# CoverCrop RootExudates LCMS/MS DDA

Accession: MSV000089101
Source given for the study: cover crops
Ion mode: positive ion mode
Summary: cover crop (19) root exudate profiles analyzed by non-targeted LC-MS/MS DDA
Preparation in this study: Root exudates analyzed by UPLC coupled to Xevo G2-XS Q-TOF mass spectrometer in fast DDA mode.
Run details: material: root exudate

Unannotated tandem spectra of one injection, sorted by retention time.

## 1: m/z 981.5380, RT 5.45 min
peakList = [(305.086,1),(366.203,1),(447.247,1),(485.342,1),(543.203,2),(560.960,1),(566.318,2),(655.816,2),(675.358,1),(681.789,2),(697.187,1),(713.891,1),(784.995,2),(834.352,1),(861.227,1),(863.348,1),(871.392,1),(881.715,1),(884.433,1),(888.434,1),(915.475,1),(926.434,1),(931.928,1),(964.394,2),(965.461,1),(966.880,2),(971.993,1),(981.530,100)]

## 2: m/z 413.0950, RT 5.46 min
peakList = [(100.112,9),(105.035,5),(112.113,100),(123.075,6),(123.085,6),(142.049,6),(151.115,6),(151.161,5),(159.115,5),(174.131,5),(177.096,8),(197.106,7),(212.124,5),(221.163,7),(227.163,4),(232.103,5),(248.124,5),(259.196,5),(270.198,6),(279.163,5),(284.161,4),(293.208,5),(332.216,7),(395.218,8),(395.286,47),(395.312,8),(396.271,17),(396.324,5)]

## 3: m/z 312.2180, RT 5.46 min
peakList = [(100.112,16),(107.087,21),(109.106,13),(112.113,23),(119.084,10),(121.104,12),(123.080,10),(123.123,15),(126.136,18),(133.103,11),(138.133,8),(142.126,14),(147.115,10),(151.112,12),(174.066,9),(175.119,11),(178.163,9),(193.129,11),(210.155,9),(230.156,11),(231.116,18),(231.149,11),(267.186,10),(276.230,45),(277.238,13),(294.176,15),(294.244,100),(295.245,29)]

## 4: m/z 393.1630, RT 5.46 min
peakList = [(112.111,100),(123.082,38),(123.089,39),(192.112,28),(207.150,34),(209.167,27),(215.146,40),(227.151,28),(231.143,33),(241.162,28),(249.116,31),(265.147,47),(277.143,27),(293.144,32),(305.172,56),(311.200,84),(331.190,32),(333.170,56),(333.191,30),(335.188,76),(336.241,27),(347.191,38),(372.330,34),(375.185,86),(375.270,60),(376.197,26),(376.279,51),(393.160,86)]

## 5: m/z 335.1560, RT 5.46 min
peakList = [(109.072,21),(109.104,26),(112.113,21),(115.079,23),(122.095,18),(123.086,59),(125.066,21),(138.098,19),(145.102,25),(158.095,18),(163.115,22),(175.117,28),(177.133,22),(207.103,28),(219.099,23),(221.123,24),(235.152,25),(235.179,20),(247.130,100),(247.142,25),(248.133,22),(275.125,32),(277.143,71),(277.159,30),(278.145,18),(317.175,36),(317.230,24),(335.159,84)]

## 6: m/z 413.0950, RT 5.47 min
peakList = [(107.087,5),(109.102,6),(112.114,100),(114.086,5),(120.086,4),(121.101,5),(123.079,7),(137.095,5),(159.114,5),(303.244,4),(311.190,6),(314.214,4),(332.184,12),(339.157,4),(351.251,5),(368.206,4),(377.294,4),(395.243,4),(395.270,5),(395.289,12),(396.226,7),(396.307,7)]

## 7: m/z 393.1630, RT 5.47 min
peakList = [(109.070,16),(111.048,18),(112.114,68),(121.100,15),(123.079,25),(123.086,22),(126.133,16),(187.141,21),(206.088,16),(223.105,17),(291.167,31),(293.186,23),(305.169,27),(311.206,34),(311.237,19),(331.207,29),(333.167,25),(333.185,25),(335.151,31),(335.182,26),(349.236,16),(375.167,22),(375.184,22),(375.214,20),(375.274,37),(376.272,16),(376.289,33),(393.159,100)]

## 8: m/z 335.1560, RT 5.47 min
peakList = [(105.069,14),(109.106,14),(112.116,17),(121.078,16),(123.087,16),(137.095,16),(149.101,15),(151.120,14),(207.099,22),(208.108,14),(235.073,12),(235.086,12),(235.186,21),(247.136,33),(248.172,17),(254.156,15),(273.156,12),(275.131,15),(275.171,19),(277.105,13),(277.143,100),(289.146,59),(290.149,17),(317.178,43),(317.222,16),(317.263,18),(318.213,12),(318.252,21)]

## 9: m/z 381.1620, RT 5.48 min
peakList = [(83.084,34),(95.089,24),(109.060,24),(112.110,100),(112.117,74),(121.102,36),(123.084,49),(137.097,45),(177.138,23),(193.093,24),(195.102,42),(209.077,36),(240.153,29),(245.166,26),(251.138,25),(253.142,24),(277.144,25),(299.203,28),(300.172,32),(319.190,44),(320.194,36),(321.171,37),(337.205,24),(363.180,33),(363.198,32),(363.218,29),(363.270,39),(364.247,34)]

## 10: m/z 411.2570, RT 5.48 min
peakList = [(83.059,65),(95.091,24),(97.071,21),(98.102,19),(100.117,23),(111.084,28),(112.111,100),(112.116,54),(114.091,29),(123.080,43),(130.049,39),(139.120,24),(144.068,22),(179.119,23),(201.126,22),(211.133,28),(229.141,20),(323.226,18),(325.266,20),(349.237,22),(353.167,20),(376.284,21),(393.190,34),(393.219,19),(393.264,48),(393.280,60),(394.239,21),(394.266,30)]

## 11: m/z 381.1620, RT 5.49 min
peakList = [(91.056,11),(107.090,15),(112.113,100),(115.075,14),(123.041,11),(123.077,11),(123.085,11),(133.107,14),(149.107,17),(175.156,10),(179.074,10),(195.102,22),(209.075,20),(209.087,11),(233.130,12),(253.113,13),(293.177,30),(319.181,16),(319.196,32),(321.170,40),(323.152,14),(323.180,16),(323.192,13),(363.182,22),(363.210,18),(363.262,13),(363.274,11),(364.257,27)]

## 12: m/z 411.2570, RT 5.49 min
peakList = [(83.055,10),(83.061,25),(91.059,13),(97.075,8),(107.091,12),(112.115,100),(114.091,9),(134.098,8),(137.102,9),(138.092,13),(147.130,8),(159.119,11),(161.118,8),(163.112,9),(171.101,8),(179.118,8),(266.178,8),(283.159,10),(322.272,12),(329.194,10),(330.177,10),(330.220,10),(349.237,8),(366.291,8),(393.180,9),(393.234,9),(393.272,28),(394.273,20)]
